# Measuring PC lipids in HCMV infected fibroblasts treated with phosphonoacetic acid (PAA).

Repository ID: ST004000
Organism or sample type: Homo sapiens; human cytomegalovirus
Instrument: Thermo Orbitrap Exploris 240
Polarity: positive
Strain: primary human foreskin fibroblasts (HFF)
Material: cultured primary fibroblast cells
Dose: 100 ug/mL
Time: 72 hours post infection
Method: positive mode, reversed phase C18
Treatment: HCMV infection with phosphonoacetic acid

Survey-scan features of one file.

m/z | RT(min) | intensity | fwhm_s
438.379 | 9.58 | 7.1e4 | 9
515.891 | 9.59 | 1.1e5 | 24
814.688 | 9.59 | 7.5e4 | 23
559.494 | 9.59 | 6.7e4 | 8
467.382 | 9.59 | 6.1e4 | 12
362.926 | 9.61 | 1.6e5 | 29
880.714 | 9.61 | 1.1e5 | 23
846.694 | 9.61 | 9.8e4 | 14
857.718 | 9.61 | 9.8e4 | 15
733.557 | 9.61 | 9.6e4 | 22
647.458 | 9.63 | 3.9e5 | 6
656.619 | 9.63 | 1.2e5 | 7
621.581 | 9.63 | 9.9e4 | 4
762.219 | 9.63 | 7.2e4 | 14
740.713 | 9.63 | 6.5e4 | 5
612.182 | 9.63 | 6.1e4 | 14
625.237 | 9.63 | 6.0e4 | 10
858.694 | 9.64 | 3.0e5 | 7
238.167 | 9.64 | 8.7e4 | 22
834.524 | 9.64 | 6.3e4 | 11
783.571 | 9.66 | 6.8e4 | 12
810.599 | 9.66 | 6.8e4 | 7
278.246 | 9.66 | 6.5e4 | 11
332.331 | 9.66 | 6.2e4 | 16
471.452 | 9.66 | 6.0e4 | 9
880.677 | 9.67 | 1.1e5 | 6
570.457 | 9.67 | 9.7e4 | 40
610.625 | 9.67 | 8.3e4 | 124
244.227 | 9.67 | 6.3e4 | 14
536.165 | 9.69 | 8.3e4 | 21
311.234 | 9.69 | 6.4e4 | 15
947.729 | 9.69 | 6.0e4 | 11
922.725 | 9.71 | 4.3e5 | 24
220.178 | 9.71 | 6.3e4 | 10
856.715 | 9.72 | 1.7e5 | 17
431.238 | 9.72 | 1.2e5 | 32
707.491 | 9.72 | 1.2e5 | 13
312.326 | 9.72 | 1.0e5 | 23
550.410 | 9.72 | 9.4e4 | 10
906.730 | 9.72 | 8.9e4 | 12
262.152 | 9.72 | 6.0e4 | 7
660.665 | 9.74 | 3.8e5 | 5
779.796 | 9.74 | 3.6e5 | 4
864.627 | 9.74 | 8.8e4 | 11
668.694 | 9.74 | 8.0e4 | 9
592.456 | 9.74 | 6.5e4 | 6
700.657 | 9.75 | 2.9e5 | 5
948.741 | 9.75 | 2.1e5 | 19
765.780 | 9.75 | 1.6e5 | 5
661.616 | 9.75 | 1.0e5 | 58
901.735 | 9.75 | 6.9e4 | 13
210.185 | 9.75 | 6.1e4 | 13
819.517 | 9.77 | 3.9e5 | 62
879.754 | 9.77 | 1.2e5 | 4
489.313 | 9.79 | 1.2e5 | 9
699.256 | 9.79 | 1.1e5 | 51
559.494 | 9.79 | 7.3e4 | 10
628.603 | 9.82 | 1.1e5 | 4
814.631 | 9.82 | 7.9e4 | 13
732.554 | 9.83 | 1.5e5 | 51
691.564 | 9.83 | 1.0e5 | 5
582.862 | 9.83 | 7.4e4 | 26
520.436 | 9.83 | 6.9e4 | 37
635.597 | 9.85 | 6.1e5 | 4
712.681 | 9.85 | 5.8e5 | 5
670.634 | 9.85 | 5.8e5 | 5
754.728 | 9.85 | 5.5e5 | 5
675.590 | 9.85 | 4.5e5 | 5
924.740 | 9.85 | 2.3e5 | 26
727.701 | 9.85 | 2.1e5 | 6
740.712 | 9.85 | 2.1e5 | 5
206.190 | 9.85 | 7.8e4 | 27
445.120 | 9.85 | 6.6e4 | 7
762.592 | 9.85 | 6.2e4 | 9
531.462 | 9.85 | 6.0e4 | 13
1390.976 | 9.87 | 1.3e5 | 9
974.756 | 9.87 | 8.6e4 | 24
804.605 | 9.87 | 7.8e4 | 13
682.486 | 9.87 | 6.7e4 | 9
492.884 | 9.88 | 9.9e4 | 55
278.245 | 9.88 | 6.7e4 | 16
696.650 | 9.90 | 1.6e5 | 5
862.647 | 9.90 | 1.1e5 | 24
886.726 | 9.90 | 9.9e4 | 15
1395.930 | 9.90 | 9.8e4 | 8
423.326 | 9.90 | 9.7e4 | 43
872.651 | 9.90 | 8.9e4 | 47
491.393 | 9.90 | 7.5e4 | 7
624.847 | 9.92 | 1.1e5 | 14
695.721 | 9.92 | 7.7e4 | 21
1091.687 | 9.93 | 8.5e4 | 29
394.346 | 9.93 | 7.1e4 | 19
660.614 | 9.95 | 2.0e5 | 46
497.381 | 9.95 | 7.5e4 | 40
626.282 | 9.95 | 6.2e4 | 14
249.185 | 9.96 | 6.1e4 | 18
722.666 | 9.98 | 1.2e5 | 6
806.759 | 9.98 | 1.0e5 | 4
691.405 | 9.98 | 7.1e4 | 17
1421.945 | 9.98 | 6.9e4 | 5
1416.991 | 10.00 | 1.2e5 | 8
915.765 | 10.00 | 9.5e4 | 5
733.557 | 10.00 | 6.9e4 | 20
1075.713 | 10.01 | 7.7e4 | 34
533.402 | 10.01 | 6.9e4 | 9
950.756 | 10.03 | 1.6e5 | 21
424.897 | 10.03 | 8.9e4 | 57
925.745 | 10.04 | 1.4e5 | 29
858.730 | 10.04 | 7.4e4 | 16
533.439 | 10.04 | 6.3e4 | 24
324.247 | 10.06 | 7.7e4 | 30
951.760 | 10.08 | 8.2e4 | 30
467.493 | 10.08 | 6.2e4 | 12
332.331 | 10.09 | 6.7e4 | 18
1443.006 | 10.11 | 1.3e5 | 12
1392.990 | 10.11 | 1.1e5 | 11
556.442 | 10.11 | 7.5e4 | 17
928.764 | 10.12 | 1.0e5 | 16
313.143 | 10.12 | 6.9e4 | 24
217.107 | 10.12 | 6.9e4 | 10
718.837 | 10.12 | 6.3e4 | 9
875.729 | 10.14 | 7.2e4 | 18
700.253 | 10.14 | 6.9e4 | 15
850.610 | 10.14 | 6.0e4 | 6
902.748 | 10.16 | 2.2e5 | 13
724.534 | 10.16 | 1.3e5 | 19
1397.943 | 10.17 | 7.4e4 | 10
453.478 | 10.17 | 6.4e4 | 21
926.757 | 10.19 | 5.1e5 | 20
425.446 | 10.19 | 9.2e4 | 32
630.618 | 10.20 | 3.6e5 | 6
1423.960 | 10.20 | 3.3e5 | 9
1401.980 | 10.20 | 1.8e5 | 6
952.771 | 10.20 | 1.1e5 | 38
976.773 | 10.20 | 9.5e4 | 29
562.401 | 10.20 | 8.9e4 | 51
582.862 | 10.20 | 7.9e4 | 24
443.220 | 10.20 | 7.8e4 | 6
485.467 | 10.20 | 7.4e4 | 6
236.173 | 10.20 | 7.4e4 | 42
804.603 | 10.20 | 6.4e4 | 5
210.185 | 10.20 | 6.1e4 | 28
1445.944 | 10.22 | 1.5e5 | 9
1467.926 | 10.22 | 9.8e4 | 9
318.244 | 10.22 | 8.1e4 | 37
1002.788 | 10.22 | 6.3e4 | 6
1419.005 | 10.24 | 4.4e5 | 9
705.421 | 10.24 | 9.6e4 | 60
206.190 | 10.27 | 8.0e4 | 10
758.570 | 10.27 | 7.6e4 | 39
779.557 | 10.27 | 6.1e4 | 5
438.379 | 10.28 | 6.6e4 | 12
213.204 | 10.28 | 6.1e4 | 16
698.666 | 10.30 | 3.0e5 | 5
740.712 | 10.30 | 1.8e5 | 5
663.628 | 10.30 | 1.7e5 | 5
782.759 | 10.30 | 1.7e5 | 6
703.621 | 10.30 | 1.5e5 | 5
1469.021 | 10.30 | 1.1e5 | 14
783.763 | 10.32 | 1.4e5 | 4
754.728 | 10.32 | 1.1e5 | 5
531.462 | 10.32 | 8.1e4 | 28
556.441 | 10.32 | 7.5e4 | 6
1445.021 | 10.33 | 3.2e5 | 10
1449.976 | 10.33 | 2.3e5 | 10
724.681 | 10.33 | 2.2e5 | 6
1473.974 | 10.33 | 1.1e5 | 9
808.776 | 10.33 | 9.9e4 | 5
1471.959 | 10.33 | 9.9e4 | 13
729.637 | 10.33 | 9.1e4 | 4
1495.956 | 10.33 | 8.9e4 | 8
838.838 | 10.33 | 6.9e4 | 26
765.608 | 10.33 | 6.6e4 | 11
800.595 | 10.33 | 6.3e4 | 19
1427.993 | 10.35 | 1.2e5 | 16
907.260 | 10.35 | 8.7e4 | 19
1493.942 | 10.35 | 7.6e4 | 9
207.186 | 10.35 | 7.4e4 | 9
651.866 | 10.36 | 6.3e4 | 13
1433.022 | 10.41 | 1.1e5 | 8
444.405 | 10.41 | 8.2e4 | 62
821.523 | 10.41 | 6.9e4 | 9
369.351 | 10.41 | 6.1e4 | 31
750.697 | 10.43 | 1.4e5 | 5
520.436 | 10.43 | 8.4e4 | 28
251.164 | 10.43 | 7.6e4 | 20
719.437 | 10.43 | 7.1e4 | 21
1471.037 | 10.45 | 1.7e5 | 15
300.072 | 10.45 | 1.1e5 | 19
612.182 | 10.45 | 7.9e4 | 27
1476.994 | 10.46 | 1.2e5 | 14
570.457 | 10.46 | 9.2e4 | 47
1274.414 | 10.46 | 9.0e4 | 4
591.437 | 10.46 | 7.4e4 | 30
1421.021 | 10.48 | 1.9e5 | 10
978.787 | 10.48 | 9.1e4 | 20
556.442 | 10.48 | 7.5e4 | 14
1447.963 | 10.48 | 7.3e4 | 9
213.204 | 10.48 | 7.2e4 | 41
614.483 | 10.49 | 7.3e4 | 21
558.452 | 10.49 | 7.1e4 | 19
1472.040 | 10.51 | 1.5e5 | 14
562.446 | 10.51 | 9.0e4 | 36
332.331 | 10.51 | 7.4e4 | 18
533.439 | 10.51 | 7.0e4 | 14
1422.024 | 10.53 | 1.9e5 | 8
1425.977 | 10.53 | 1.2e5 | 14
726.502 | 10.53 | 8.3e4 | 83
438.379 | 10.53 | 7.3e4 | 32
445.120 | 10.53 | 6.3e4 | 56
1430.011 | 10.54 | 1.9e5 | 9
1455.009 | 10.54 | 8.9e4 | 13
510.052 | 10.54 | 6.4e4 | 10
394.346 | 10.54 | 6.2e4 | 13
1447.036 | 10.56 | 6.3e5 | 11
1495.957 | 10.56 | 1.1e5 | 9
1473.975 | 10.57 | 2.3e5 | 10
1451.992 | 10.59 | 4.0e5 | 10
760.822 | 10.59 | 7.9e4 | 46
530.420 | 10.59 | 6.5e4 | 8
712.486 | 10.61 | 6.2e4 | 39
632.634 | 10.64 | 1.4e5 | 6
1028.293 | 10.64 | 8.1e4 | 4
815.699 | 10.64 | 8.0e4 | 13
651.866 | 10.64 | 8.0e4 | 14
902.754 | 10.64 | 6.5e4 | 21
238.102 | 10.64 | 6.3e4 | 14
533.403 | 10.64 | 6.1e4 | 16
1497.050 | 10.65 | 8.4e4 | 15
468.389 | 10.65 | 6.6e4 | 10
634.876 | 10.65 | 6.2e4 | 14
467.383 | 10.67 | 7.1e4 | 27
1473.052 | 10.69 | 2.5e5 | 11
954.789 | 10.69 | 1.9e5 | 17
928.772 | 10.69 | 1.9e5 | 26
1004.804 | 10.69 | 6.7e4 | 14
497.381 | 10.69 | 6.5e4 | 8
701.410 | 10.69 | 6.3e4 | 6
862.647 | 10.70 | 6.6e4 | 9
1478.008 | 10.72 | 1.5e5 | 14
311.234 | 10.72 | 8.9e4 | 26
1499.988 | 10.72 | 8.8e4 | 18
1348.430 | 10.72 | 8.3e4 | 4
437.328 | 10.72 | 6.3e4 | 8
1474.055 | 10.73 | 2.0e5 | 11
1461.051 | 10.73 | 8.5e4 | 9
726.697 | 10.75 | 1.5e5 | 7
810.790 | 10.75 | 9.9e4 | 4
738.549 | 10.75 | 7.4e4 | 10
369.352 | 10.75 | 6.0e4 | 5
752.713 | 10.77 | 8.6e4 | 7
626.282 | 10.77 | 7.7e4 | 28
306.290 | 10.77 | 6.6e4 | 20
546.451 | 10.78 | 1.0e5 | 26
607.566 | 10.78 | 6.4e4 | 19
762.218 | 10.78 | 6.1e4 | 12
1500.071 | 10.80 | 1.1e5 | 9
700.254 | 10.80 | 7.6e4 | 8
740.677 | 10.80 | 7.5e4 | 4
533.439 | 10.80 | 6.3e4 | 5
980.803 | 10.80 | 6.3e4 | 12
1423.037 | 10.82 | 8.4e4 | 10
496.420 | 10.82 | 8.1e4 | 25
575.175 | 10.82 | 7.6e4 | 15
821.191 | 10.82 | 7.1e4 | 23
591.436 | 10.82 | 7.0e4 | 9
1450.055 | 10.83 | 1.6e5 | 10
1454.007 | 10.83 | 1.1e5 | 12
1504.020 | 10.83 | 8.2e4 | 14
453.478 | 10.83 | 6.4e4 | 9
443.220 | 10.85 | 1.2e5 | 8
1499.068 | 10.85 | 1.1e5 | 11
687.202 | 10.85 | 7.8e4 | 39
1476.995 | 10.85 | 6.3e4 | 7
955.792 | 10.88 | 1.1e5 | 36
394.347 | 10.88 | 6.4e4 | 5
766.692 | 10.90 | 1.5e5 | 6
660.614 | 10.90 | 9.5e4 | 15
1523.986 | 10.90 | 7.4e4 | 9
262.152 | 10.90 | 6.5e4 | 14
850.785 | 10.90 | 6.4e4 | 7
1480.024 | 10.91 | 1.7e5 | 12
592.457 | 10.91 | 9.0e4 | 70
1458.042 | 10.91 | 8.8e4 | 12
1475.067 | 10.93 | 2.9e5 | 9
379.916 | 10.93 | 9.6e4 | 19
559.493 | 10.93 | 9.0e4 | 84
1502.004 | 10.94 | 1.1e5 | 10
560.871 | 10.94 | 7.5e4 | 97
625.237 | 10.94 | 6.2e4 | 10
684.649 | 10.96 | 6.7e4 | 4
862.647 | 10.96 | 6.6e4 | 13
251.164 | 10.98 | 1.0e5 | 15
758.569 | 10.98 | 6.3e4 | 16
700.627 | 11.01 | 2.0e5 | 5
277.180 | 11.01 | 1.3e5 | 35
1378.385 | 11.01 | 1.2e5 | 6
792.708 | 11.01 | 1.2e5 | 12
258.180 | 11.01 | 1.1e5 | 5
834.754 | 11.01 | 9.5e4 | 10
1421.452 | 11.01 | 8.8e4 | 4
467.382 | 11.01 | 7.6e4 | 23
805.550 | 11.04 | 1.8e5 | 117
687.201 | 11.04 | 8.1e4 | 49
220.206 | 11.09 | 6.5e4 | 34
258.270 | 11.10 | 6.7e4 | 12
780.707 | 11.12 | 7.3e4 | 8
492.884 | 11.14 | 8.9e4 | 22
680.703 | 11.14 | 8.4e4 | 10
318.245 | 11.14 | 6.9e4 | 32
251.164 | 11.14 | 6.3e4 | 6
906.259 | 11.17 | 1.1e5 | 31
521.403 | 11.17 | 8.9e4 | 10
444.405 | 11.18 | 8.3e4 | 51
424.897 | 11.18 | 6.9e4 | 18
626.282 | 11.20 | 9.3e4 | 24
815.585 | 11.20 | 8.7e4 | 8
902.817 | 11.20 | 8.0e4 | 18
512.415 | 11.20 | 7.4e4 | 14
558.451 | 11.20 | 6.1e4 | 38
821.191 | 11.22 | 7.6e4 | 36
651.866 | 11.22 | 6.1e4 | 19
531.462 | 11.22 | 6.0e4 | 13
853.805 | 11.23 | 1.4e5 | 5
394.347 | 11.23 | 7.0e4 | 33
862.647 | 11.23 | 6.8e4 | 7
668.694 | 11.23 | 6.2e4 | 12
907.729 | 11.25 | 6.5e5 | 5
863.691 | 11.25 | 6.2e5 | 5
885.673 | 11.25 | 5.4e5 | 5
768.707 | 11.25 | 3.4e5 | 6
901.646 | 11.25 | 2.1e5 | 5
810.754 | 11.25 | 1.5e5 | 4
852.801 | 11.25 | 1.5e5 | 6
838.785 | 11.25 | 1.3e5 | 4
467.493 | 11.26 | 7.9e4 | 26
468.389 | 11.26 | 7.1e4 | 33
533.440 | 11.26 | 6.1e4 | 9
818.723 | 11.28 | 1.3e5 | 18
1453.403 | 11.28 | 1.1e5 | 5
206.190 | 11.28 | 9.4e4 | 68
860.771 | 11.28 | 8.0e4 | 17
258.270 | 11.30 | 7.4e4 | 12
982.819 | 11.31 | 8.6e4 | 14
718.837 | 11.31 | 6.2e4 | 31
836.770 | 11.33 | 3.5e5 | 7
738.549 | 11.33 | 1.1e5 | 33
488.872 | 11.33 | 1.0e5 | 74
760.822 | 11.33 | 8.1e4 | 13
928.831 | 11.33 | 7.9e4 | 13
210.185 | 11.33 | 6.2e4 | 23
878.817 | 11.35 | 4.0e5 | 7
850.786 | 11.35 | 2.4e5 | 7
864.801 | 11.35 | 2.4e5 | 7
799.678 | 11.36 | 1.1e5 | 7
240.232 | 11.36 | 9.1e4 | 50
699.255 | 11.36 | 8.5e4 | 38
497.381 | 11.36 | 6.4e4 | 20
545.439 | 11.38 | 8.1e4 | 11
866.813 | 11.38 | 7.5e4 | 11
238.167 | 11.39 | 8.7e4 | 50
485.467 | 11.39 | 6.2e4 | 9
844.738 | 11.43 | 1.7e5 | 6
251.164 | 11.43 | 9.7e4 | 15
453.478 | 11.43 | 8.0e4 | 12
313.144 | 11.43 | 6.8e4 | 13
886.787 | 11.43 | 6.1e4 | 8
640.662 | 11.44 | 6.1e4 | 9
862.786 | 11.46 | 4.2e5 | 7
876.802 | 11.46 | 2.4e5 | 10
894.754 | 11.46 | 1.8e5 | 8
562.446 | 11.46 | 9.6e4 | 19
550.410 | 11.46 | 7.6e4 | 22
661.617 | 11.46 | 6.1e4 | 10
904.833 | 11.47 | 4.5e5 | 9
890.817 | 11.47 | 2.8e5 | 8
825.694 | 11.47 | 1.4e5 | 9
702.863 | 11.47 | 1.3e5 | 67
782.723 | 11.47 | 9.7e4 | 10
952.831 | 11.47 | 8.0e4 | 9
562.402 | 11.47 | 7.6e4 | 5
471.225 | 11.47 | 7.1e4 | 10
979.853 | 11.47 | 6.5e4 | 5
544.137 | 11.49 | 7.8e4 | 20
688.603 | 11.51 | 3.1e5 | 6
730.650 | 11.51 | 1.7e5 | 5
907.260 | 11.51 | 6.2e4 | 6
510.052 | 11.52 | 7.5e4 | 60
536.165 | 11.52 | 6.6e4 | 13
1498.409 | 11.54 | 6.2e5 | 5
1527.422 | 11.54 | 1.6e5 | 5
1525.423 | 11.54 | 1.3e5 | 5
912.802 | 11.54 | 1.1e5 | 17
733.452 | 11.54 | 8.4e4 | 5
888.802 | 11.55 | 2.7e5 | 11
930.848 | 11.55 | 2.7e5 | 11
870.754 | 11.55 | 2.5e5 | 9
808.739 | 11.55 | 2.0e5 | 8
892.832 | 11.55 | 1.1e5 | 6
685.435 | 11.55 | 8.0e4 | 28
